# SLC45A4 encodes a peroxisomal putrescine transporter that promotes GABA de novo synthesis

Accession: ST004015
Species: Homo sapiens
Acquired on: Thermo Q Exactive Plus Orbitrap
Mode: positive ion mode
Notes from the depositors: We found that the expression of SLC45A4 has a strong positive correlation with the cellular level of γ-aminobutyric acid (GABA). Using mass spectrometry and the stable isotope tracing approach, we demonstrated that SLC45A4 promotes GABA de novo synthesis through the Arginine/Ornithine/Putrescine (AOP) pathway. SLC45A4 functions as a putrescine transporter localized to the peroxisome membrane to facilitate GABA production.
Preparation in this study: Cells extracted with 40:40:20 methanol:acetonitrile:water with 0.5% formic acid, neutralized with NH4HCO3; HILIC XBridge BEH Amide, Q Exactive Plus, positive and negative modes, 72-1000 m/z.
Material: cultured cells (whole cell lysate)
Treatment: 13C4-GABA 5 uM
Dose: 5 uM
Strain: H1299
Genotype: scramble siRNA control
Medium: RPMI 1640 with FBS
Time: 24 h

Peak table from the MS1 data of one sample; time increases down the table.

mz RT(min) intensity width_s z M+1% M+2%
158.096 2.06 6.0e4 32 - - -
304.247 2.06 5.9e4 233 - - -
266.174 2.06 4.9e4 15 - - -
354.284 2.06 4.4e4 10 - - -
700.571 2.07 1.0e5 4 - - -
310.201 2.07 9.2e4 7 - - -
191.164 2.07 8.7e4 9 - - -
186.185 2.07 6.5e4 6 - - -
249.205 2.07 6.2e4 9 - - -
324.201 2.07 4.8e4 9 - - -
274.273 2.07 1.2e5 5 - - -
790.532 2.07 1.1e5 4 - - -
259.153 2.07 1.0e5 41 - - -
228.232 2.08 2.8e5 29 - - -
755.538 2.08 2.0e5 5 - - -
326.377 2.08 1.8e5 4 - - -
792.552 2.08 1.8e5 5 - - -
252.188 2.08 9.9e4 16 - - -
176.070 2.08 5.8e4 2 - - -
833.586 2.08 2.7e5 5 - - -
360.362 2.08 2.1e5 4 - - -
721.591 2.08 1.6e5 4 - - -
416.372 2.08 1.5e5 17 - - -
707.136 2.08 1.5e5 3 - - -
748.524 2.08 1.4e5 4 1 62 -
906.599 2.08 1.3e5 4 - - -
186.221 2.08 1.2e5 5 - - -
773.622 2.08 1.1e5 4 - - -
550.349 2.08 1.1e5 4 - - -
158.190 2.08 1.1e5 4 - - -
139.123 2.08 1.1e5 36 - - -
881.592 2.08 1.1e5 5 - - -
298.096 2.08 9.1e4 6 - - -
893.681 2.08 8.7e4 4 - - -
242.284 2.08 7.3e4 2 - - -
887.632 2.08 6.9e4 3 - - -
290.268 2.08 6.0e4 5 - - -
794.603 2.09 2.9e5 4 - - -
312.362 2.09 2.5e5 4 1 22 -
770.602 2.09 2.3e5 4 1 50 -
230.247 2.09 2.1e5 4 - - -
530.287 2.09 1.9e5 4 - - -
650.438 2.09 1.8e5 4 - - -
482.324 2.09 1.8e5 3 - - -
401.409 2.09 1.8e5 4 - - -
358.367 2.09 1.2e5 4 - - -
298.346 2.09 1.2e5 3 - - -
494.323 2.09 1.1e5 4 - - -
144.174 2.09 9.9e4 3 - - -
690.540 2.09 8.7e4 4 - - -
237.196 2.09 7.3e4 6 - - -
858.549 2.09 7.1e4 5 - - -
520.336 2.09 7.1e4 3 - - -
491.308 2.09 6.4e4 3 - - -
155.118 2.09 6.4e4 3 - - -
400.341 2.09 6.3e4 3 - - -
750.539 2.09 2.9e5 4 1 41 -
123.055 2.09 2.9e5 6 - - -
415.425 2.09 2.8e5 4 1 32 -
752.556 2.09 2.7e5 5 1 51 -
796.581 2.09 2.6e5 5 1 53 -
742.535 2.09 2.3e5 5 1 57 -
796.618 2.09 2.3e5 4 1 54 -
692.556 2.09 2.1e5 3 1 39 -
284.330 2.09 2.1e5 4 - - -
716.557 2.09 2.1e5 4 1 46 -
160.042 2.09 2.0e5 4 - - -
244.263 2.09 1.8e5 4 - - -
804.550 2.09 1.8e5 5 1 45 -
798.597 2.09 1.7e5 4 1 48 -
792.587 2.09 1.6e5 4 1 59 -
256.299 2.09 1.5e5 4 - - -
480.308 2.09 1.4e5 3 - - -
524.335 2.09 1.4e5 4 - - -
222.232 2.09 1.4e5 4 - - -
214.252 2.09 1.2e5 4 - - -
793.555 2.09 1.2e5 4 - - -
434.338 2.09 1.1e5 3 - - -
398.761 2.09 1.1e5 5 - - -
577.518 2.09 9.7e4 4 - - -
480.344 2.09 9.4e4 4 - - -
636.495 2.09 9.2e4 4 - - -
884.609 2.09 8.7e4 5 - - -
778.572 2.09 8.6e4 4 - - -
887.561 2.09 8.3e4 4 - - -
391.777 2.09 8.0e4 3 - - -
717.588 2.09 8.0e4 3 - - -
302.305 2.09 7.2e4 3 - - -
468.308 2.09 6.8e4 3 - - -
318.300 2.09 6.6e4 3 - - -
438.297 2.09 5.6e4 2 - - -
729.522 2.09 5.5e4 2 - - -
716.521 2.10 3.1e5 4 1 52 -
902.572 2.10 2.7e5 4 1 63 -
766.571 2.10 2.5e5 4 1 50 -
639.675 2.10 2.3e5 4 1 47 -
772.619 2.10 2.2e5 4 - - -
880.588 2.10 1.9e5 4 - - -
854.572 2.10 1.9e5 4 1 47 51
345.327 2.10 1.8e5 4 2 51 -
627.533 2.10 1.6e5 4 1 47 -
690.505 2.10 1.6e5 4 1 38 -
335.346 2.10 1.6e5 3 - - -
300.201 2.10 1.6e5 4 - - -
822.634 2.10 1.5e5 4 1 49 -
892.676 2.10 1.5e5 5 - - -
482.360 2.10 1.4e5 4 - - -
830.566 2.10 1.3e5 5 1 67 -
731.605 2.10 1.2e5 3 - - -
352.132 2.10 1.2e5 4 - - -
776.578 2.10 1.2e5 3 - - -
508.375 2.10 1.2e5 3 - - -
729.589 2.10 1.2e5 4 - - -
309.126 2.10 1.1e5 5 - - -
886.628 2.10 1.1e5 4 - - -
822.597 2.10 1.1e5 4 - - -
838.556 2.10 1.0e5 5 - - -
852.558 2.10 1.0e5 4 - - -
707.637 2.10 9.6e4 4 - - -
780.587 2.10 9.6e4 4 - - -
454.292 2.10 8.5e4 4 - - -
858.596 2.10 8.5e4 4 - - -
466.328 2.10 8.3e4 2 - - -
738.505 2.10 8.0e4 3 - - -
208.216 2.10 7.6e4 3 - - -
676.453 2.10 7.4e4 3 - - -
888.642 2.10 7.0e4 3 - - -
132.105 2.10 7.0e4 4 - - -
558.318 2.10 6.9e4 2 - - -
508.303 2.10 6.4e4 3 - - -
778.536 2.10 6.2e4 3 - - -
476.306 2.10 6.2e4 2 - - -
664.490 2.10 5.8e4 3 - - -
168.102 2.10 5.7e4 78 - - -
273.189 2.10 5.1e4 14 - - -
794.565 2.10 3.1e5 4 1 47 -
212.149 2.10 2.3e5 7 - - -
239.148 2.10 2.2e5 5 - - -
788.541 2.10 2.2e5 4 1 50 -
762.526 2.10 1.9e5 5 1 47 61
156.138 2.10 1.8e5 7 - - -
824.649 2.10 1.7e5 4 1 56 -
387.394 2.10 1.6e5 4 - - -
692.522 2.10 1.6e5 4 1 48 -
795.605 2.10 1.5e5 4 - - -
836.543 2.10 1.4e5 4 1 64 -
679.508 2.10 1.4e5 4 - - -
343.295 2.10 1.4e5 4 - - -
860.613 2.10 1.3e5 4 1 48 -
385.753 2.10 1.3e5 6 - - -
400.270 2.10 1.2e5 7 - - -
742.572 2.10 1.1e5 4 - - -
344.227 2.10 1.1e5 5 - - -
811.663 2.10 1.0e5 4 - - -
876.558 2.10 1.0e5 3 - - -
812.542 2.10 1.0e5 5 - - -
388.253 2.10 9.6e4 4 - - -
651.441 2.10 8.7e4 4 - - -
112.112 2.10 7.5e4 49 - - -
510.355 2.10 7.5e4 3 - - -
494.360 2.10 7.1e4 4 - - -
820.617 2.10 6.7e4 1 - - -
432.280 2.10 6.3e4 3 - - -
357.087 2.10 5.9e4 4 - - -
824.612 2.10 5.8e4 1 - - -
790.557 2.11 2.0e5 4 1 52 -
844.650 2.11 1.6e5 6 1 53 -
813.680 2.11 1.3e5 4 - - -
634.479 2.11 1.1e5 4 - - -
890.661 2.11 1.0e5 3 - - -
550.385 2.11 8.9e4 3 - - -
131.162 2.11 8.5e4 4 - - -
882.600 2.11 8.1e4 4 - - -
526.313 2.11 6.8e4 5 - - -
544.338 2.11 6.5e4 4 - - -
281.164 2.11 5.2e4 264 - - -
256.175 2.12 2.6e5 5 - - -
412.776 2.12 1.3e5 7 2 53 -
840.573 2.12 1.3e5 5 - - -
728.519 2.12 1.2e5 5 - - -
518.321 2.12 7.6e4 4 - - -
823.600 2.12 5.8e4 3 - - -
205.993 2.12 7.4e4 60 - - -
335.848 2.12 6.7e4 4 - - -
846.664 2.12 5.3e4 4 - - -
399.769 2.13 2.4e5 7 - - -
725.556 2.13 1.3e5 6 - - -
183.061 2.14 8.4e4 69 - - -
176.989 2.14 8.1e4 6 - - -
146.019 2.14 4.6e4 19 - - -
174.149 2.14 7.9e4 33 - - -
218.015 2.15 2.6e5 8 - - -
380.163 2.15 1.1e5 7 - - -
239.175 2.15 5.4e4 6 - - -
240.027 2.15 5.4e4 8 - - -
190.050 2.15 4.8e4 255 - - -
239.665 2.15 4.7e4 60 - - -
80.021 2.15 2.4e5 8 - - -
173.078 2.15 2.1e5 62 - - -
244.190 2.15 2.0e5 9 - - -
